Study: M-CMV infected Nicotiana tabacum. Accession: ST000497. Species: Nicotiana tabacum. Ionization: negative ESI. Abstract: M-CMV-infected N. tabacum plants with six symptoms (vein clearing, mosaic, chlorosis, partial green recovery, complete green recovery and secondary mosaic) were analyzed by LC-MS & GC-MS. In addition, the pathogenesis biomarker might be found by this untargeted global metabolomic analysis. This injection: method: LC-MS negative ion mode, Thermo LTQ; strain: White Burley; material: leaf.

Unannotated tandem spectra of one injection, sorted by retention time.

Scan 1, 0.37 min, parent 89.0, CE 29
[88.8, 1000]
[59.0, 1]

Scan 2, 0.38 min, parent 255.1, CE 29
[255.2, 1000]
[237.1, 240]
[236.0, 106]
[193.2, 87]
[209.2, 86]
[244.9, 76]
[242.5, 67]
[228.0, 58]
[238.2, 50]
[179.9, 42]
[214.3, 40]
[241.0, 30]
[96.8, 30]
[170.8, 28]
[125.0, 28]
[212.2, 28]
[195.1, 24]
[211.3, 24]
[199.7, 24]
[158.8, 19]
[170.0, 14]
[164.2, 14]

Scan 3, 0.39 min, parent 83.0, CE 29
[82.8, 1000]
[81.9, 36]

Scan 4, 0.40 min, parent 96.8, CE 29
[96.7, 1000]
[52.7, 40]

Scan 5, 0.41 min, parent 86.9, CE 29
[86.7, 1000]

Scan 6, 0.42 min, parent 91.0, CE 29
[90.8, 1000]
[88.9, 17]
[70.9, 9]

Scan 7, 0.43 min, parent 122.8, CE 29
[122.9, 1000]
[104.7, 118]
[104.0, 55]
[59.6, 45]
[102.8, 28]
[78.0, 27]
[92.9, 13]

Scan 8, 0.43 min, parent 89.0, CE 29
[88.8, 1000]
[87.9, 77]

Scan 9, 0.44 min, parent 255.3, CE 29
[255.2, 1000]
[237.1, 681]
[211.1, 221]
[237.9, 208]
[210.2, 90]
[219.1, 77]
[230.7, 67]
[233.9, 66]
[212.1, 63]
[165.1, 56]
[246.0, 51]
[214.2, 51]
[192.8, 41]
[180.1, 38]
[221.7, 38]
[252.0, 38]
[169.2, 38]
[124.7, 36]
[182.9, 36]
[200.2, 33]
[206.2, 33]
[137.0, 27]

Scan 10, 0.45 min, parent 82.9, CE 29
[82.7, 1000]
[81.8, 37]

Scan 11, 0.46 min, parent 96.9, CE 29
[96.8, 1000]
[52.8, 33]

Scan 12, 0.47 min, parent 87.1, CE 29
[86.8, 1000]
[85.9, 84]

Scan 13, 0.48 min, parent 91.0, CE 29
[90.9, 1000]
[88.8, 13]
[71.0, 13]

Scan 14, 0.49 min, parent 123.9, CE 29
[61.7, 1000]
[79.8, 562]
[123.9, 291]
[79.1, 99]
[104.8, 44]
[103.9, 39]

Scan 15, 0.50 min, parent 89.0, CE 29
[88.9, 1000]
[87.8, 60]

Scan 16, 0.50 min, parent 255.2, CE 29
[255.2, 1000]
[237.0, 864]
[211.9, 144]
[238.1, 134]
[210.9, 132]
[235.7, 106]
[234.3, 81]
[229.0, 65]
[246.5, 64]
[153.2, 44]
[192.8, 41]
[192.0, 41]
[226.8, 37]
[154.8, 37]
[208.1, 30]
[240.2, 26]
[215.0, 22]
[225.6, 20]
[109.9, 20]

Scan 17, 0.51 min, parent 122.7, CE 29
[122.9, 1000]
[77.7, 105]
[104.8, 67]
[103.8, 65]
[59.1, 53]
[59.7, 38]
[101.9, 18]
[88.9, 14]
[93.1, 11]

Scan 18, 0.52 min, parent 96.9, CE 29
[96.7, 1000]
[52.7, 38]

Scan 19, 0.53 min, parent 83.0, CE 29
[82.7, 1000]
[81.7, 28]

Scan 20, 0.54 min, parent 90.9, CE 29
[90.8, 1000]
[88.8, 14]
[72.9, 1]

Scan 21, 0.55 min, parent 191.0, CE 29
[110.8, 1000]
[172.8, 277]

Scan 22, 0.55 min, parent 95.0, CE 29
[94.8, 1000]
[85.9, 60]
[58.8, 47]
[63.7, 37]
[86.9, 7]
[83.9, 5]

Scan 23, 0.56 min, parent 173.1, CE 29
[128.8, 1000]
[110.8, 527]
[84.8, 28]

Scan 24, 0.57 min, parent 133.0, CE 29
[132.8, 1000]
[115.0, 132]

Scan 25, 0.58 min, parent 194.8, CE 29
[96.6, 1000]
[132.9, 466]

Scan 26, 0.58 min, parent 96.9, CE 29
[96.7, 1000]

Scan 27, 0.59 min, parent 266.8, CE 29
[132.8, 1000]

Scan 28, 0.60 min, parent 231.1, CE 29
[96.7, 1000]
[132.9, 460]

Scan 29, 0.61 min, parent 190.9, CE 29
[110.8, 1000]
[172.9, 322]
[128.9, 24]

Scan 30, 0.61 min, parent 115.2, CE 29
[70.8, 1000]

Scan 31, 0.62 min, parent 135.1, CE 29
[134.9, 1000]
[116.8, 85]
[115.7, 78]
[88.9, 34]
[74.8, 22]

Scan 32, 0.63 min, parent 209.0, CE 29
[190.8, 1000]
[134.9, 189]
[131.9, 60]
[164.8, 34]
[132.9, 32]
[108.8, 25]
[145.9, 23]

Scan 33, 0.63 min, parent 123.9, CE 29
[123.7, 1000]
[61.7, 891]
[79.6, 661]

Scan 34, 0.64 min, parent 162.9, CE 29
[117.8, 1000]
[162.8, 750]
[61.7, 553]
[118.8, 41]

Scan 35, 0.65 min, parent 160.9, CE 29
[116.8, 1000]
[117.8, 96]

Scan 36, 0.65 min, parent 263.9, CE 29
[162.9, 1000]
[218.7, 156]
[218.1, 24]

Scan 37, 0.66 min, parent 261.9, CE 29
[217.6, 1000]
[161.8, 391]
[216.7, 315]
[199.8, 187]
[243.6, 168]
[242.8, 92]
[199.1, 47]
[261.7, 36]
[205.0, 27]
[160.9, 27]
[242.1, 27]

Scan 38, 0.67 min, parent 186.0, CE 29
[167.0, 1000]
[168.0, 641]
[123.9, 600]
[147.0, 551]
[147.9, 491]
[166.0, 376]
[91.9, 293]
[92.8, 227]
[148.9, 170]
[115.9, 165]
[91.0, 157]
[123.0, 147]
[117.0, 146]
[121.9, 126]
[145.9, 117]
[135.9, 105]
[135.0, 104]
[90.0, 90]
[155.0, 84]
[124.8, 74]
[153.9, 64]
[110.7, 55]

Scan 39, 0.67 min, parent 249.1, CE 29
[147.0, 1000]
[145.1, 959]
[186.9, 888]
[204.8, 827]
[185.9, 764]
[185.1, 741]
[231.6, 737]
[176.9, 714]
[231.0, 621]
[216.0, 524]
[210.8, 505]
[230.2, 481]
[163.8, 432]
[133.0, 379]
[170.9, 375]
[173.0, 354]
[192.9, 266]
[169.7, 234]
[248.8, 230]
[209.2, 199]
[136.8, 180]
[161.6, 164]

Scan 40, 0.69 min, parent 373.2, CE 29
[185.9, 1000]
[184.9, 307]
[310.9, 71]
[124.0, 55]
[184.0, 53]
[166.9, 37]
[283.0, 35]
[186.9, 35]
[116.9, 28]
[168.0, 23]

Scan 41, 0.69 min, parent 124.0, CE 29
[61.7, 1000]
[79.8, 616]
[79.1, 154]
[104.8, 126]
[123.9, 97]
[103.9, 56]
[91.9, 42]

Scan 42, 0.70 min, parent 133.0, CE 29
[133.0, 1000]
[114.9, 116]
[88.0, 5]

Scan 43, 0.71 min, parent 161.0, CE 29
[116.7, 1000]

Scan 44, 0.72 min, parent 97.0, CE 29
[96.7, 1000]
[52.7, 19]

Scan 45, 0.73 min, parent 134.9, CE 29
[134.8, 1000]
[90.9, 548]
[116.9, 160]
[115.9, 89]
[88.9, 75]
[74.7, 52]

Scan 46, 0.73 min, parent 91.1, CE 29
[90.8, 1000]
[88.9, 18]
[70.9, 13]

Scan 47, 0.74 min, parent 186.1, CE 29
[168.0, 1000]
[166.9, 987]
[146.9, 458]
[147.9, 456]
[123.9, 454]
[165.8, 402]
[91.7, 258]
[92.8, 211]
[90.8, 167]
[145.8, 156]
[121.8, 142]
[116.9, 142]
[115.8, 141]
[122.9, 131]
[148.9, 130]
[124.8, 117]
[168.8, 101]
[140.9, 99]
[154.9, 97]
[136.0, 86]
[100.9, 77]
[135.0, 74]

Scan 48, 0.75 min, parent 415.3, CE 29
[235.0, 1000]
[178.9, 985]
[252.9, 699]
[305.1, 455]
[287.1, 341]
[142.9, 270]
[323.1, 245]
[263.1, 232]
[397.2, 223]
[160.9, 215]
[221.0, 163]
[124.8, 113]
[130.8, 101]
[148.7, 71]
[185.0, 69]
[236.1, 68]
[306.2, 52]
[179.9, 40]
[254.0, 40]
[232.9, 34]
[280.8, 30]
[396.5, 27]

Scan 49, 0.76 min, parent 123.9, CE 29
[61.7, 1000]
[79.7, 712]
[123.9, 657]

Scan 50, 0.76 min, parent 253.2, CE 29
[160.9, 1000]
[178.8, 390]
[112.9, 304]
[142.9, 288]
[100.9, 222]
[88.9, 173]
[118.9, 164]
[130.8, 107]
[86.9, 45]
[124.8, 37]
[148.9, 32]
[162.0, 31]
[84.8, 28]

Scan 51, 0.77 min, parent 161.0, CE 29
[116.8, 1000]

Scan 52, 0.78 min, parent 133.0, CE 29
[132.7, 1000]
[114.9, 211]
[88.8, 17]
[87.8, 12]

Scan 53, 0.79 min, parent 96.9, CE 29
[96.7, 1000]
[52.6, 23]
[78.9, 1]

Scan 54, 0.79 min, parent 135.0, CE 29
[134.8, 1000]
[90.8, 398]
[116.9, 171]
[115.8, 96]
[88.8, 77]
[74.8, 39]
[115.1, 17]
[102.9, 15]
[117.9, 9]

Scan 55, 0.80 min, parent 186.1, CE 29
[166.8, 1000]
[167.8, 872]
[147.0, 551]
[124.0, 534]
[148.0, 403]
[165.9, 295]
[92.8, 211]
[91.8, 194]
[125.0, 192]
[90.7, 186]
[140.9, 154]
[148.9, 150]
[122.8, 148]
[121.9, 145]
[115.9, 133]
[116.8, 123]
[168.8, 114]
[134.8, 107]
[146.1, 107]
[89.9, 84]
[154.3, 75]
[135.8, 74]

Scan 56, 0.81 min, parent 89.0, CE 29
[88.7, 1000]
[70.9, 3]
[74.9, 2]
[60.9, 1]

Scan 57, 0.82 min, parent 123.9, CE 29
[61.7, 1000]
[79.5, 719]
[123.8, 368]

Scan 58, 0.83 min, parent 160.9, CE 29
[116.7, 1000]

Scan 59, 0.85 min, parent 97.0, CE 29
[96.7, 1000]
[52.8, 22]

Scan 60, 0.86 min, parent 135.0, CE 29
[134.9, 1000]
[90.7, 367]
[116.8, 251]
[115.9, 112]
[88.8, 94]
[102.9, 76]
[114.9, 66]
[74.7, 44]
[72.6, 34]
[80.9, 18]
[102.0, 14]
[58.7, 12]
[106.9, 10]

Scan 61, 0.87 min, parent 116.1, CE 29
[115.8, 1000]
[96.9, 2]
[102.9, 1]
[83.9, 1]
[83.1, 1]

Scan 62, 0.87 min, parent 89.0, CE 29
[88.9, 1000]
[88.0, 195]

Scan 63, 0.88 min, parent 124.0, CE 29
[61.7, 1000]
[79.7, 624]
[123.7, 125]
[79.0, 114]
[104.9, 20]
